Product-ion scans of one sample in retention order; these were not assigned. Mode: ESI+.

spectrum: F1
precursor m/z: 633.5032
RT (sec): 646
peak_mz Abundance
633.504 100
226.951 11
158.970 9
181.084 9
235.136 7
281.093 7
135.006 6
251.117 6
589.236 6
248.895 6
497.259 6
365.194 6
285.988 5
405.242 5
124.089 5
195.075 5
151.113 5
233.115 5
431.223 5
381.142 5
515.391 4

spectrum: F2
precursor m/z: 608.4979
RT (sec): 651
peak_mz Abundance
608.497 100
135.005 36
200.953 23
283.263 14
270.977 12
247.133 9
255.233 9
226.948 8
279.129 8
295.146 8
483.281 7
249.158 7
349.157 7
205.082 6
209.078 6
259.143 6
218.923 6
165.130 6
249.186 6
347.205 6
481.186 6
251.108 6
277.105 6
311.141 5

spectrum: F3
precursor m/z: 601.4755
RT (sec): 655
peak_mz Abundance
601.480 100
532.465 18
135.005 15
200.954 8
90.984 7
533.474 7
599.472 7
598.450 7
270.972 6
269.137 5
237.109 5
226.964 5
181.086 4
211.104 4
599.523 4
465.115 4
123.047 4
543.437 4
89.063 3
207.080 3
377.146 3
525.275 3
205.039 3
238.067 3
279.142 3
183.100 3

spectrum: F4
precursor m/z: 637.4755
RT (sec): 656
peak_mz Abundance
637.477 100
283.263 16
123.046 12
158.961 12
226.952 10
311.146 9
199.071 8
270.978 7
265.167 6
195.106 6
311.297 6
164.003 6
251.119 6
634.528 6
635.499 6
365.204 6
147.078 6
200.951 6
400.961 6
184.964 5
248.129 5

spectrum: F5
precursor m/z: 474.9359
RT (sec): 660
peak_mz Abundance
135.007 100
473.349 16
270.978 14
403.248 12
200.958 9
202.988 8
209.080 7
132.988 7
158.972 7
264.267 7
219.071 6
333.214 6
101.058 6
115.075 6
123.115 6
99.083 6
271.995 6
218.052 6
249.106 6
271.109 6
360.149 6
150.067 6
282.987 5

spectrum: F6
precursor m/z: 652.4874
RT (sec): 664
peak_mz Abundance
584.499 100
585.513 37
585.447 21
309.174 8
270.969 7
279.156 7
158.963 7
209.081 7
95.092 6
587.504 6
135.004 6
277.103 6
380.949 6
511.314 5
399.296 5
241.945 5
375.236 5
564.371 5
312.038 5
586.468 5
346.286 5
416.116 5
173.138 5
293.100 5
271.090 4
270.997 4
244.983 4
202.996 4
367.169 4

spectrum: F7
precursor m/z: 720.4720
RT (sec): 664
peak_mz Abundance
584.503 100
585.502 42
586.512 13
585.443 11
237.104 6
315.016 6
181.084 6
586.439 5
179.068 5
364.244 5
137.136 5
375.967 5
164.010 4
717.550 4
295.068 4
439.171 4

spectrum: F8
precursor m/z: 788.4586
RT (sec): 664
peak_mz Abundance
158.967 100
226.952 66
184.078 51
90.981 15
584.503 10
227.957 10
341.208 7
448.936 6
270.977 6
123.019 6
124.087 6
409.222 6
253.143 5
589.282 5
116.079 5
189.211 5
380.953 5
493.356 5
532.141 5
729.488 5
383.170 5
175.039 5
195.099 5
382.077 5
381.194 4

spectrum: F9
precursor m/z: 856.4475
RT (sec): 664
peak_mz Abundance
226.953 100
584.500 27
295.150 18
158.969 13
585.501 12
294.940 9
193.087 5
411.201 5
315.006 5
334.209 4
419.352 4
854.750 4
87.052 4
263.122 4
171.103 4
224.874 4
573.472 4
270.957 4
237.108 4
314.163 4
188.037 4
517.383 4
399.100 4
151.039 4
251.122 4
393.056 4
498.137 4

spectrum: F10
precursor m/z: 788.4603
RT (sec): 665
peak_mz Abundance
158.968 100
226.953 98
184.075 21
227.957 14
584.503 12
90.984 11
228.954 9
185.079 6
424.242 5
585.502 5
86.102 5
221.077 5
403.207 5
135.007 5
197.088 4
314.007 4
729.483 4
393.736 4
146.992 4
195.085 4
304.231 4
425.203 4
142.940 4
227.026 4

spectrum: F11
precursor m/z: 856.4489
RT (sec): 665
peak_mz Abundance
226.953 100
158.969 20
584.497 17
585.510 12
295.156 7
90.983 7
295.118 5
294.943 5
297.140 4
101.066 4
130.989 4
280.178 3
270.973 3
181.087 3
196.112 3
226.919 3
167.981 3

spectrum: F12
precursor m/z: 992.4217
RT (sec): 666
peak_mz Abundance
226.954 100
362.924 33
294.937 24
430.909 21
158.965 9
584.520 9
295.937 9
312.048 6
101.075 6
228.946 6
138.984 6
277.217 6
542.921 6
298.101 5
298.972 5
226.037 5
428.235 5

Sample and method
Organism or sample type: Mus musculus
Instrument: maXis 4G
Preparation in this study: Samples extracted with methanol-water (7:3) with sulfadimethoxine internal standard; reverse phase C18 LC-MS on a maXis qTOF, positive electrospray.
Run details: extract: methanol-water (7:3); treatment: taurocholic acid gavage; material: jejunum
Title: Bile acids gavage experiment
